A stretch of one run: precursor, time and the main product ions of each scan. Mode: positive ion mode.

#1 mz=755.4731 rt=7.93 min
MAJOR [over 20%]	353.248; 331.191; 303.196; 286.188; 285.185
MODERATE [5 to 20%]	371.258; 354.251; 335.237; 304.199; 239.179

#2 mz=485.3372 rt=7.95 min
MAJOR [over 20%]	485.337; 227.083; 175.123; 79.022
MODERATE [5 to 20%]	430.303; 429.299; 353.247; 337.253; 228.087; 135.081

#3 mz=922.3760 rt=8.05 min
MAJOR [over 20%]	492.184; 491.181; 455.195; 454.183; 452.168; 436.173; 236.053
MODERATE [5 to 20%]	493.178; 453.171; 437.175

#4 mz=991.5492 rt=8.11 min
MAJOR [over 20%]	561.359; 560.356
MODERATE [5 to 20%]	562.362; 454.183; 453.171; 452.168
MINOR [up to 5%]	455.186

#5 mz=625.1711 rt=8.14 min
MAJOR [over 20%]	249.091
MODERATE [5 to 20%]	250.094; 221.096; 105.034
MINOR [up to 5%]	314.129

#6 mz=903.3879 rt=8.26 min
MAJOR [over 20%]	455.187; 454.183; 236.053
MODERATE [5 to 20%]	472.194; 436.174; 237.057; 218.043
MINOR [up to 5%]	473.196; 241.120

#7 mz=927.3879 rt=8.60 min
MAJOR [over 20%]	496.193; 454.183; 436.173; 335.125; 290.100
MODERATE [5 to 20%]	497.198; 455.186; 437.176; 336.128; 236.052

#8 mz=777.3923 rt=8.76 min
MAJOR [over 20%]	455.186; 454.184; 346.199
MODERATE [5 to 20%]	436.175; 347.203; 290.100; 236.053; 233.115
MINOR [up to 5%]	437.163; 115.076

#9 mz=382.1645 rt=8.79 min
MAJOR [over 20%]	382.164; 363.086; 336.160; 334.144; 306.149; 265.123; 239.107; 217.050; 213.128; 185.133

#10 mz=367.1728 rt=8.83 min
MAJOR [over 20%]	334.144; 307.157; 306.149; 288.139; 197.133
MODERATE [5 to 20%]	335.152; 308.166; 278.154; 263.143; 225.128

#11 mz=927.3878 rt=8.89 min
MAJOR [over 20%]	514.205; 496.193; 454.184; 437.176; 436.173; 335.126; 290.100
MODERATE [5 to 20%]	497.198; 455.186; 267.135

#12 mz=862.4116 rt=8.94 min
MAJOR [over 20%]	455.187; 454.184; 354.170; 336.160
MODERATE [5 to 20%]	382.165; 364.155; 355.174; 337.165; 290.100; 183.081

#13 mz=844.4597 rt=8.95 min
MAJOR [over 20%]	437.176; 436.173
MODERATE [5 to 20%]	438.185; 382.165; 354.170; 336.160
MINOR [up to 5%]	364.155; 267.135; 183.081

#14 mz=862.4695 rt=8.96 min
MAJOR [over 20%]	455.187; 454.183
MODERATE [5 to 20%]	382.165; 364.154; 354.170; 336.159; 290.100; 183.081
MINOR [up to 5%]	436.173; 355.174

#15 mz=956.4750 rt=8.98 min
MAJOR [over 20%]	543.293; 437.176; 436.173
MODERATE [5 to 20%]	544.299; 526.242; 438.187; 267.136
MINOR [up to 5%]	454.183

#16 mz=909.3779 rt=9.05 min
MAJOR [over 20%]	496.194; 437.176; 436.173
MODERATE [5 to 20%]	497.198; 478.183; 438.188; 267.135
MINOR [up to 5%]	335.125

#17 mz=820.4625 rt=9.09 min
MAJOR [over 20%]	396.180; 364.154; 336.160; 293.154; 213.128
MODERATE [5 to 20%]	378.170; 318.149; 239.107; 185.133; 170.045

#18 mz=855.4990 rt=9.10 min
MAJOR [over 20%]	372.261; 371.258; 353.247
MODERATE [5 to 20%]	414.300; 336.160; 334.144; 306.149; 265.122; 241.122; 213.128

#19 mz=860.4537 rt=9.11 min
MAJOR [over 20%]	455.186; 454.183; 429.261; 290.100
MODERATE [5 to 20%]	430.265
MINOR [up to 5%]	335.124; 291.104; 213.128

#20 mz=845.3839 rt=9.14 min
MAJOR [over 20%]	364.154; 336.159; 318.149; 306.150; 265.123; 245.154; 241.122; 239.107; 213.128; 185.133

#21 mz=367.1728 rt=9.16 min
MAJOR [over 20%]	334.144; 307.156; 306.149; 288.139
MODERATE [5 to 20%]	335.152; 278.154; 264.142; 264.110; 263.143; 263.106

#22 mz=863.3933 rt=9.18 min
MAJOR [over 20%]	455.187; 454.183; 382.165; 364.154; 336.160; 318.150; 265.123; 241.122; 213.128; 185.133

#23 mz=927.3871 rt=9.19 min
MAJOR [over 20%]	496.193; 455.187; 454.184; 436.173
MODERATE [5 to 20%]	502.225; 497.197; 301.142; 290.100; 267.136; 213.128

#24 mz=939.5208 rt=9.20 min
MAJOR [over 20%]	413.288; 412.285; 337.253; 319.242
MODERATE [5 to 20%]	338.256; 336.160; 265.122; 241.122; 213.128; 185.133

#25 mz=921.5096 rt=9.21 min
MAJOR [over 20%]	413.288; 412.285; 337.253; 319.242; 213.128; 185.133
MODERATE [5 to 20%]	338.256; 318.149; 227.143; 209.133

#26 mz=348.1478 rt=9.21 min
MAJOR [over 20%]	288.138; 275.112; 266.106; 245.133; 211.081; 202.075
MODERATE [5 to 20%]	273.129; 193.070; 165.091; 147.081

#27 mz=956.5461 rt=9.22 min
MAJOR [over 20%]	413.288; 412.285; 337.253
MODERATE [5 to 20%]	526.242; 472.306; 454.184; 436.173; 406.163; 338.256; 319.242

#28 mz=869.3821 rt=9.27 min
MAJOR [over 20%]	439.192; 438.189
MODERATE [5 to 20%]	454.184; 274.105
MINOR [up to 5%]	436.173

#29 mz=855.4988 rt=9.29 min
MAJOR [over 20%]	439.192; 438.189; 371.258
MODERATE [5 to 20%]	454.183; 440.195; 426.187; 425.287; 274.105; 265.122; 213.127

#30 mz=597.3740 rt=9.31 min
MAJOR [over 20%]	410.269; 335.237; 117.055
MODERATE [5 to 20%]	545.331; 544.327; 411.272; 336.240; 317.227; 227.143; 158.081

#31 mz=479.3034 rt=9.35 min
MAJOR [over 20%]	479.304; 438.283; 437.288; 436.285; 253.146
MODERATE [5 to 20%]	339.290; 255.143; 254.150; 217.170; 107.050

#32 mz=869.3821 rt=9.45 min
MAJOR [over 20%]	454.184; 439.192; 438.189
MODERATE [5 to 20%]	455.186; 437.177; 436.173; 274.105
MINOR [up to 5%]	290.100; 135.081

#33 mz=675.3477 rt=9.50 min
MAJOR [over 20%]	134.097
MODERATE [5 to 20%]	262.144; 234.149; 135.100
MINOR [up to 5%]	263.147

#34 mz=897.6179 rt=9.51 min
MAJOR [over 20%]	415.303; 414.300
MODERATE [5 to 20%]	413.288; 412.285; 339.268; 321.258; 76.040
MINOR [up to 5%]	430.294; 337.252; 158.081

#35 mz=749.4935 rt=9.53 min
MAJOR [over 20%]	319.304; 318.301; 300.290; 282.279; 60.046
MODERATE [5 to 20%]	301.293; 283.283

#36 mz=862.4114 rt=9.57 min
MAJOR [over 20%]	364.154; 336.160; 334.144; 318.149; 306.149; 265.123; 263.107; 241.123; 213.128; 185.133

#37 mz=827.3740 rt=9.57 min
MAJOR [over 20%]	364.154; 346.144; 336.160; 318.149; 263.107; 241.122; 239.107; 213.128; 211.112; 185.133

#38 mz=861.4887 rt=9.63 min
MAJOR [over 20%]	382.165; 364.154; 336.160; 328.133; 318.149; 265.123; 241.122; 239.107; 213.128; 185.133

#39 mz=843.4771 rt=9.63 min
MAJOR [over 20%]	454.183; 412.280; 411.272; 364.154; 337.253; 336.160; 318.149; 239.107; 213.128; 185.133

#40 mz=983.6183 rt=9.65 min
MAJOR [over 20%]	413.288; 412.285; 337.253; 319.242
MODERATE [5 to 20%]	430.295; 338.256; 227.143; 209.133; 158.082; 76.040

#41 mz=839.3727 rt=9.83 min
MAJOR [over 20%]	437.176; 436.173; 337.141
MODERATE [5 to 20%]	426.188; 425.287; 338.144; 336.126; 335.126; 267.136
MINOR [up to 5%]	262.105

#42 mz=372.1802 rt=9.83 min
MAJOR [over 20%]	370.064
MODERATE [5 to 20%]	355.263; 353.247; 343.072; 342.069; 309.258; 301.143; 283.133; 255.138; 241.123

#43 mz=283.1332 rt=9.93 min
MAJOR [over 20%]	283.131; 255.137; 237.128; 135.081; 121.102; 115.039; 101.060; 97.066; 95.086; 71.087

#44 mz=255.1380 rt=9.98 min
MAJOR [over 20%]	255.137; 211.149; 209.133; 195.138; 115.076; 109.065; 101.060; 81.071
MODERATE [5 to 20%]	212.151; 95.086

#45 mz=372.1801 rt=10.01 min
MAJOR [over 20%]	370.064; 353.102
MODERATE [5 to 20%]	355.263; 353.247; 343.072; 342.069; 337.253; 325.108; 283.133; 255.138

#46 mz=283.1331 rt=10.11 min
MAJOR [over 20%]	283.132; 265.122; 255.138; 241.122; 237.128; 213.128; 211.149; 135.081; 101.060; 71.087

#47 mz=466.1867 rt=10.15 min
MAJOR [over 20%]	371.258; 354.251; 353.247; 335.237
MODERATE [5 to 20%]	413.268; 372.261; 336.241; 318.149; 227.083; 135.081

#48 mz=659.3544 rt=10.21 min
MAJOR [over 20%]	246.149; 218.154; 134.097
MODERATE [5 to 20%]	657.394; 135.100
MINOR [up to 5%]	247.152; 219.157; 135.081

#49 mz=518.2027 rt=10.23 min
MAJOR [over 20%]	335.237; 151.039
MODERATE [5 to 20%]	410.269; 336.241; 317.227; 311.092; 249.076; 227.143; 158.081; 152.043

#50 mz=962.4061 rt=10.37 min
MAJOR [over 20%]	497.197; 496.194; 489.201; 332.110
MODERATE [5 to 20%]	491.199; 490.205; 453.225; 418.162; 318.149; 265.123

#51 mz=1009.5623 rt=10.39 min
MAJOR [over 20%]	428.279; 410.269; 336.240; 335.237
MODERATE [5 to 20%]	500.337; 429.283; 411.272; 353.247; 317.227; 253.159

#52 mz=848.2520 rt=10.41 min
MAJOR [over 20%]	497.198; 496.194; 375.047; 332.111
MODERATE [5 to 20%]	478.181; 436.174; 418.163; 376.051; 333.114; 267.136

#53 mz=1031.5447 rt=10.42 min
MAJOR [over 20%]	559.343; 558.340; 496.194
MODERATE [5 to 20%]	497.197; 332.110
MINOR [up to 5%]	560.346; 540.329; 428.280; 410.269; 335.237

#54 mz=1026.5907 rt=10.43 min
MAJOR [over 20%]	558.340; 500.337; 429.283; 428.279; 411.272; 410.269; 336.240; 335.237
MODERATE [5 to 20%]	559.344; 353.247

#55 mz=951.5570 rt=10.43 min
MAJOR [over 20%]	478.184; 428.279; 410.269; 336.240; 335.237
MODERATE [5 to 20%]	429.283; 411.272; 353.248; 317.227; 227.143

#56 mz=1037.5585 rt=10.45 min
MAJOR [over 20%]	558.340; 428.279; 410.269; 336.241; 335.237
MODERATE [5 to 20%]	559.344; 429.283; 411.272; 353.247; 317.227

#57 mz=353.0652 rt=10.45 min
MAJOR [over 20%]	353.066; 325.071
MODERATE [5 to 20%]	326.074

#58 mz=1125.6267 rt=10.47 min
MAJOR [over 20%]	590.278; 519.223; 518.219; 517.213
MODERATE [5 to 20%]	592.279; 591.281; 520.221; 500.208; 499.203; 335.236

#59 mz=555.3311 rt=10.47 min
MAJOR [over 20%]	500.337; 429.283; 428.280; 411.272; 410.269; 336.241; 335.237
MODERATE [5 to 20%]	501.340; 355.263; 353.247

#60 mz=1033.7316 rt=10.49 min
MAJOR [over 20%]	560.347; 559.344; 558.340; 500.337; 497.197; 496.194; 428.280; 410.269; 335.237
MODERATE [5 to 20%]	411.273

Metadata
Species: Fusarium fujikuroi
Mass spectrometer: Q Exactive
Sample: material: culture extract; treatment: conditioned medium of R. solanacearum ΔrmyA mutant (no ralsolamycin); medium: low-nitrogen ICI medium (6 mM NH4NO3)
Title: Fusarium
